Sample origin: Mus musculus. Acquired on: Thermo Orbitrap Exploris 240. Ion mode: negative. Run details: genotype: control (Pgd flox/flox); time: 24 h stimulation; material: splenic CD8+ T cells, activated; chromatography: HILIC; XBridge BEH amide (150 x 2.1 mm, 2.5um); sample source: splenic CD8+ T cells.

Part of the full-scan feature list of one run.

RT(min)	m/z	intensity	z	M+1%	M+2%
2.17	313.239	9.4e4	-	-	-
2.17	199.007	4.5e4	-	-	-
2.19	339.325	2.7e5	1	23	-
2.19	325.312	2.0e5	1	18	-
2.19	358.241	1.5e5	-	-	-
2.19	387.326	1.1e5	-	-	-
2.19	419.256	1.0e5	-	-	-
2.19	137.025	1.0e5	-	-	-
2.19	353.341	8.8e4	-	-	-
2.19	281.140	5.1e4	-	-	-
2.19	384.293	4.3e4	-	-	-
2.21	365.341	4.3e5	1	27	-
2.21	82.954	3.7e5	-	-	-
2.21	337.312	1.8e5	-	-	-
2.21	256.029	1.5e5	-	-	-
2.21	251.129	1.4e5	-	-	-
2.21	84.951	1.2e5	-	-	-
2.21	363.325	1.2e5	-	-	-
2.21	257.213	1.0e5	-	-	-
2.21	227.997	8.9e4	-	-	-
2.21	391.225	8.1e4	-	-	-
2.21	125.900	4.7e4	-	-	-
2.21	381.336	3.8e4	-	-	-
2.23	333.280	4.3e5	-	-	-
2.23	357.278	3.0e5	-	-	-
2.23	368.262	2.8e5	1	23	-
2.23	347.258	2.6e5	-	-	-
2.23	433.273	2.6e5	-	-	-
2.23	232.024	2.1e5	-	-	-
2.23	72.701	2.1e5	-	-	-
2.23	243.197	2.0e5	-	-	-
2.23	313.286	1.6e5	-	-	-
2.23	285.255	1.2e5	-	-	-
2.23	153.982	6.8e4	-	-	-
2.25	717.298	5.4e5	-	-	-
2.25	405.242	3.1e5	-	-	-
2.25	668.282	2.6e5	1	31	-
2.25	189.104	2.2e5	2	18	-
2.25	118.005	1.9e5	-	-	-
2.25	377.199	1.9e5	-	-	-
2.25	689.267	1.5e5	-	-	-
2.25	719.488	1.2e5	-	-	-
2.25	235.954	1.1e5	-	-	-
2.25	686.293	1.0e5	-	-	-
2.25	165.021	8.5e4	-	-	-
2.25	247.810	7.3e4	-	-	-
2.26	686.197	6.8e5	1	36	-
2.26	565.520	6.8e5	-	-	-
2.26	295.264	6.1e5	-	-	-
2.26	623.201	4.9e5	1	47	-
2.26	335.153	4.1e5	2	39	-
2.26	388.154	3.6e5	-	-	-
2.26	188.097	2.7e5	-	-	-
2.26	301.218	2.6e5	-	-	-
2.26	70.816	2.4e5	-	-	-
2.26	489.325	2.4e5	-	-	-
2.26	183.037	2.0e5	-	-	-
2.26	379.215	1.9e5	-	-	-
2.26	71.067	1.8e5	-	-	-
2.26	343.284	1.1e5	-	-	-
2.26	451.150	9.2e4	-	-	-
2.26	212.835	3.7e4	-	-	-
2.28	553.520	3.1e5	-	-	-
2.28	339.926	2.2e5	-	-	-
2.28	325.275	1.2e5	-	-	-
2.28	115.921	8.7e4	-	-	-
2.28	338.929	7.1e4	-	-	-
2.30	672.293	6.5e5	1	43	-
2.30	256.243	6.4e5	-	-	-
2.30	703.299	5.9e5	1	34	-
2.30	753.279	5.6e5	-	-	-
2.30	161.914	5.1e5	-	-	-
2.30	537.488	4.7e5	-	-	-
2.30	525.488	4.7e5	-	-	-
2.30	735.269	3.0e5	-	-	-
2.30	299.259	2.7e5	-	-	-
2.30	215.838	2.1e5	-	-	-
2.30	203.087	1.6e5	-	-	-
2.30	341.002	1.5e5	-	-	-
2.30	251.202	1.5e5	-	-	-
2.30	119.035	9.3e4	-	-	-
2.30	166.016	8.4e4	-	-	-
2.30	278.001	7.8e4	-	-	-
2.31	182.046	7.3e5	-	-	-
2.31	277.217	6.9e5	1	25	-
2.31	894.206	5.4e5	1	81	60
2.31	243.899	4.8e5	-	-	-
2.31	351.032	4.0e5	-	-	-
2.31	461.293	3.9e5	-	-	-
2.31	896.544	3.9e5	-	-	-
2.31	914.534	3.9e5	-	-	-
2.31	675.268	3.7e5	1	22	-
2.31	968.225	3.5e5	1	71	50
2.31	750.306	3.1e5	-	-	-
2.31	315.254	3.1e5	-	-	-
2.31	886.504	3.1e5	-	-	-
2.31	737.284	2.8e5	-	-	-
2.31	312.291	2.5e5	-	-	-
2.31	286.184	2.5e5	-	-	-
2.31	409.089	2.4e5	-	-	-
2.31	721.290	2.4e5	-	-	-
2.31	868.513	2.3e5	-	-	-
2.31	734.311	2.2e5	-	-	-
2.31	865.394	2.1e5	-	-	-
2.31	732.295	2.1e5	1	47	-
2.31	672.274	2.1e5	-	-	-
2.31	249.186	2.0e5	-	-	-
2.31	375.256	1.9e5	-	-	-
2.31	393.266	1.8e5	-	-	-
2.31	171.103	1.8e5	-	-	-
2.31	282.281	1.7e5	-	-	-
2.31	725.249	1.7e5	-	-	-
2.31	251.890	1.6e5	-	-	-
2.31	717.279	1.4e5	-	-	-
2.31	735.290	1.3e5	-	-	-
2.31	344.279	1.3e5	-	-	-
2.31	353.037	1.2e5	-	-	-
2.31	654.284	1.2e5	-	-	-
2.31	341.268	1.2e5	-	-	-
2.31	707.238	9.4e4	-	-	-
2.31	162.940	9.4e4	-	-	-
2.31	237.839	8.8e4	-	-	-
2.31	170.042	8.2e4	-	-	-
2.31	224.803	8.0e4	-	-	-
2.33	482.294	7.0e5	-	-	-
2.33	156.963	5.9e5	-	-	-
2.33	483.441	5.2e5	-	-	-
2.33	271.228	4.6e5	-	-	-
2.33	497.457	4.2e5	-	-	-
2.33	387.096	2.7e5	-	-	-
2.33	693.258	1.9e5	-	-	-
2.33	343.226	1.6e5	-	-	-
2.33	434.308	1.4e5	-	-	-
2.33	239.201	1.3e5	-	-	-
2.33	722.274	1.2e5	-	-	-
2.33	175.089	1.1e5	-	-	-
2.33	186.906	1.1e5	-	-	-
2.33	698.288	9.4e4	-	-	-
2.33	564.345	7.6e4	-	-	-
2.33	704.263	7.5e4	-	-	-
2.35	277.018	3.8e5	-	-	-
2.35	249.893	3.1e5	-	-	-
2.35	695.312	3.0e5	1	40	-
2.35	239.129	2.4e5	-	-	-
2.35	222.874	2.2e5	-	-	-
2.35	674.128	1.5e5	-	-	-
2.35	253.889	1.5e5	-	-	-
2.35	458.400	1.3e5	-	-	-
2.35	585.329	1.2e5	-	-	-
2.35	706.279	1.1e5	-	-	-
2.35	550.334	1.0e5	-	-	-
2.35	697.292	9.6e4	-	-	-
2.35	319.076	8.9e4	-	-	-
2.35	541.081	8.7e4	-	-	-
2.35	323.189	8.6e4	-	-	-
2.36	407.294	3.5e5	1	31	-
2.36	225.186	2.6e5	-	-	-
2.36	258.153	1.8e5	-	-	-
2.36	461.362	1.3e5	-	-	-
2.36	263.023	1.1e5	-	-	-
2.36	226.870	7.3e4	-	-	-
2.36	298.239	5.0e4	-	-	-
2.38	356.170	3.2e5	-	-	-
2.38	354.299	2.3e5	-	-	-
2.38	224.871	1.8e5	-	-	-
2.38	324.291	1.3e5	-	-	-
2.38	283.228	1.3e5	-	-	-
2.38	211.170	8.9e4	-	-	-
2.38	195.139	7.3e4	-	-	-
2.38	321.244	6.2e4	-	-	-
2.39	289.217	6.7e5	1	22	-
2.39	155.002	3.5e5	-	-	-
2.39	443.246	3.5e5	1	32	-
2.39	407.246	3.4e5	-	-	-
2.39	326.270	3.1e5	-	-	-
2.39	359.221	2.4e5	-	-	-
2.39	255.630	2.4e5	-	-	-
2.39	194.082	2.2e5	-	-	-
2.39	261.149	2.1e5	-	-	-
2.39	250.145	1.7e5	-	-	-
2.39	282.244	1.6e5	-	-	-
2.39	423.205	1.4e5	-	-	-
2.39	501.215	1.3e5	-	-	-
2.39	197.154	1.2e5	-	-	-
2.39	340.284	1.0e5	-	-	-
2.39	433.367	9.1e4	-	-	-
2.39	517.337	8.8e4	-	-	-
2.39	288.620	8.4e4	-	-	-
2.39	290.213	4.7e4	-	-	-
2.41	398.362	4.8e5	1	26	-
2.41	450.091	4.3e5	1	24	-
2.41	461.399	4.2e5	1	36	-
2.41	206.156	2.8e5	-	-	-
2.41	600.110	2.7e5	1	40	-
2.41	384.347	2.6e5	-	-	-
2.41	467.213	2.5e5	1	23	-
2.41	206.168	2.1e5	-	-	-
2.41	230.155	1.8e5	-	-	-
2.41	352.182	1.8e5	-	-	-
2.41	750.127	1.7e5	1	52	-
2.41	150.009	1.7e5	-	-	-
2.41	489.430	1.4e5	-	-	-
2.41	245.895	1.4e5	-	-	-
2.41	408.134	1.3e5	-	-	-
2.41	295.227	1.2e5	-	-	-
2.41	395.210	1.2e5	-	-	-
2.41	240.197	1.2e5	-	-	-
2.41	151.006	1.0e5	-	-	-
2.41	215.015	1.0e5	-	-	-
2.41	254.212	1.0e5	-	-	-
2.41	293.212	9.6e4	-	-	-
2.41	231.943	9.4e4	-	-	-
2.41	315.058	8.0e4	-	-	-
2.41	414.179	8.0e4	-	-	-
2.41	223.872	7.9e4	-	-	-
2.41	312.254	7.1e4	-	-	-
2.41	675.129	6.9e4	-	-	-
2.41	217.836	6.8e4	-	-	-
2.41	455.231	5.3e4	-	-	-
2.41	150.921	4.0e4	-	-	-
2.42	343.168	6.5e5	1	35	-
2.42	359.545	4.9e5	2	40	-
2.42	370.331	4.2e5	1	24	-
2.42	402.019	3.6e5	-	-	-
2.42	247.170	3.4e5	-	-	-
2.42	206.156	3.2e5	-	-	-
2.42	526.090	2.9e5	1	28	-
2.42	433.065	2.4e5	-	-	-
2.42	296.296	2.3e5	-	-	-
2.42	88.004	2.1e5	-	-	-
2.42	445.084	2.0e5	-	-	-
2.42	263.165	1.9e5	-	-	-
2.42	241.039	1.9e5	-	-	-
2.42	361.236	1.8e5	-	-	-
2.42	396.346	1.7e5	-	-	-
2.42	441.161	1.4e5	-	-	-
2.42	434.005	1.3e5	-	-	-
2.42	581.050	1.3e5	-	-	-
2.42	209.949	1.1e5	-	-	-
2.42	375.040	1.1e5	-	-	-
2.42	386.147	1.1e5	-	-	-
2.42	221.874	1.1e5	-	-	-
2.42	203.144	9.9e4	-	-	-
2.42	307.191	9.6e4	-	-	-
2.42	191.144	8.7e4	-	-	-
2.42	359.013	8.5e4	-	-	-
2.42	303.048	8.4e4	-	-	-
2.42	155.874	7.9e4	-	-	-
2.42	824.145	7.7e4	-	-	-
2.42	289.101	6.8e4	-	-	-
2.42	400.342	5.7e4	-	-	-
2.42	213.077	5.1e4	-	-	-
2.42	641.091	4.6e4	-	-	-
2.44	363.183	4.8e5	1	20	-
2.44	397.152	4.8e5	-	-	-
2.44	176.021	4.2e5	2	30	-
2.44	438.025	3.9e5	1	22	-
2.44	521.082	3.7e5	1	40	26
2.44	298.046	3.3e5	-	-	-
2.44	407.227	2.9e5	-	-	-
2.44	219.175	2.4e5	-	-	-
2.44	295.122	2.3e5	-	-	-
2.44	676.108	2.3e5	1	56	56
2.44	376.072	2.1e5	-	-	-
2.44	230.122	1.9e5	-	-	-
2.44	511.258	1.9e5	-	-	-
2.44	374.042	1.7e5	-	-	-
2.44	92.021	1.7e5	-	-	-
2.44	441.215	1.7e5	-	-	-
2.44	461.101	1.6e5	-	-	-
2.44	234.150	1.3e5	-	-	-
2.44	335.107	1.3e5	-	-	-
2.44	328.162	1.3e5	-	-	-
2.44	74.991	1.2e5	-	-	-
2.44	268.265	1.1e5	-	-	-
2.44	164.084	1.1e5	-	-	-
2.44	479.373	9.3e4	-	-	-
2.44	317.072	9.1e4	-	-	-
2.44	183.139	9.0e4	-	-	-
2.44	93.019	8.8e4	-	-	-
2.44	465.015	8.2e4	-	-	-
2.44	379.178	7.9e4	-	-	-
2.44	279.196	6.1e4	-	-	-
2.44	489.133	5.6e4	-	-	-
2.44	370.126	5.2e4	-	-	-
2.46	235.134	5.8e5	-	-	-
2.46	248.894	5.3e5	-	-	-
2.46	340.160	3.9e5	-	-	-
2.46	602.089	3.7e5	1	43	26
2.46	328.286	3.5e5	1	29	-
2.46	335.223	3.0e5	-	-	-
2.46	323.171	2.4e5	-	-	-
2.46	114.020	2.4e5	-	-	-
2.46	250.892	2.2e5	-	-	-
2.46	533.406	2.1e5	-	-	-
2.46	255.197	1.9e5	-	-	-
2.46	250.157	1.8e5	-	-	-
2.46	474.097	1.7e5	-	-	-
2.46	345.184	1.6e5	-	-	-
2.46	342.299	1.2e5	-	-	-
2.46	238.145	1.2e5	-	-	-
2.46	507.030	1.2e5	-	-	-
2.46	358.236	1.1e5	-	-	-
2.46	386.326	9.0e4	-	-	-
2.46	141.017	8.5e4	-	-	-
2.46	225.008	8.4e4	-	-	-
2.46	303.181	7.9e4	-	-	-
2.46	262.181	6.9e4	-	-	-
2.46	431.031	6.5e4	-	-	-
2.46	281.059	6.1e4	-	-	-
2.46	561.438	5.8e4	-	-	-
2.46	176.144	5.7e4	-	-	-
2.46	310.311	4.2e4	-	-	-
2.48	371.064	6.4e5	-	-	-
2.48	359.046	6.2e5	1	32	18
2.48	299.026	5.3e5	-	-	-
2.48	361.185	4.1e5	-	-	-
2.48	301.166	3.9e5	-	-	-
2.48	167.144	3.1e5	-	-	-
2.48	452.071	2.8e5	-	-	-
2.48	154.063	2.4e5	-	-	-
2.48	667.190	2.1e5	-	-	-
2.48	329.170	1.9e5	2	38	-
2.48	357.099	1.9e5	-	-	-
2.48	372.063	1.7e5	-	-	-
2.48	149.097	1.4e5	-	-	-
2.48	373.061	1.3e5	-	-	-
2.48	219.139	1.2e5	-	-	-
2.48	300.025	1.1e5	-	-	-
2.48	372.310	1.0e5	-	-	-
2.48	299.081	9.2e4	-	-	-
2.48	227.129	8.7e4	-	-	-
2.48	588.037	8.5e4	-	-	-
2.48	307.177	8.1e4	-	-	-
2.48	199.134	7.0e4	-	-	-
2.48	283.155	6.6e4	-	-	-
2.48	283.078	6.0e4	-	-	-
2.48	358.294	5.5e4	-	-	-
2.48	243.027	4.2e4	-	-	-
2.49	417.321	4.1e5	1	27	-
2.49	178.047	3.0e5	-	-	-
2.49	528.070	2.7e5	1	33	-
2.49	414.357	2.7e5	1	30	-
2.49	415.305	2.3e5	1	26	-
2.49	334.089	2.2e5	-	-	-
2.49	99.009	1.8e5	-	-	-
2.49	147.012	1.6e5	-	-	-
2.49	236.142	1.5e5	-	-	-
2.49	225.149	1.3e5	-	-	-
2.49	349.103	1.2e5	-	-	-
2.49	437.289	8.9e4	-	-	-
2.49	285.243	7.2e4	-	-	-
2.49	263.150	6.6e4	-	-	-
2.51	237.150	6.6e5	1	17	-
2.51	265.130	6.6e5	1	6	-
2.51	389.289	4.0e5	1	19	-
2.51	242.056	2.5e5	-	-	-
2.51	354.336	1.7e5	-	-	-
2.51	325.151	1.6e5	-	-	-
2.51	325.133	1.5e5	-	-	-
2.51	307.122	1.1e5	-	-	-
2.51	193.087	1.1e5	-	-	-
2.51	241.181	8.8e4	-	-	-
2.51	268.821	7.8e4	-	-	-
2.51	216.106	7.8e4	-	-	-
2.51	292.138	7.5e4	-	-	-
2.51	545.171	7.2e4	-	-	-
2.51	177.092	7.1e4	-	-	-
2.51	243.053	6.9e4	-	-	-
2.51	201.821	6.8e4	-	-	-
2.51	283.228	6.7e4	-	-	-
2.51	270.819	5.8e4	-	-	-
2.51	388.127	4.8e4	-	-	-
2.51	314.161	4.7e4	-	-	-
2.51	241.802	4.6e4	-	-	-
2.51	344.279	4.3e4	-	-	-
2.51	357.012	4.2e4	-	-	-
2.51	243.799	4.1e4	-	-	-
2.51	419.243	3.9e4	-	-	-
2.51	199.824	3.8e4	-	-	-
2.53	232.171	6.0e5	1	11	-
2.53	115.040	3.8e5	-	-	-
2.53	281.176	1.9e5	-	-	-
2.53	209.154	1.5e5	-	-	-
2.53	281.125	1.4e5	-	-	-
2.53	191.108	1.4e5	-	-	-
2.53	236.075	1.2e5	-	-	-
2.53	169.123	6.7e4	-	-	-
2.53	222.103	5.9e4	-	-	-
2.53	163.076	4.6e4	-	-	-
2.53	158.959	3.5e4	-	-	-
2.54	289.087	4.0e5	1	17	-
2.54	141.915	1.9e5	-	-	-
2.54	143.913	1.7e5	-	-	-
2.54	161.100	1.0e5	-	-	-
2.54	163.896	7.7e4	-	-	-
2.54	311.698	7.5e4	-	-	-
2.54	460.185	6.4e4	-	-	-
2.54	433.011	4.3e4	-	-	-
2.54	262.779	4.1e4	-	-	-
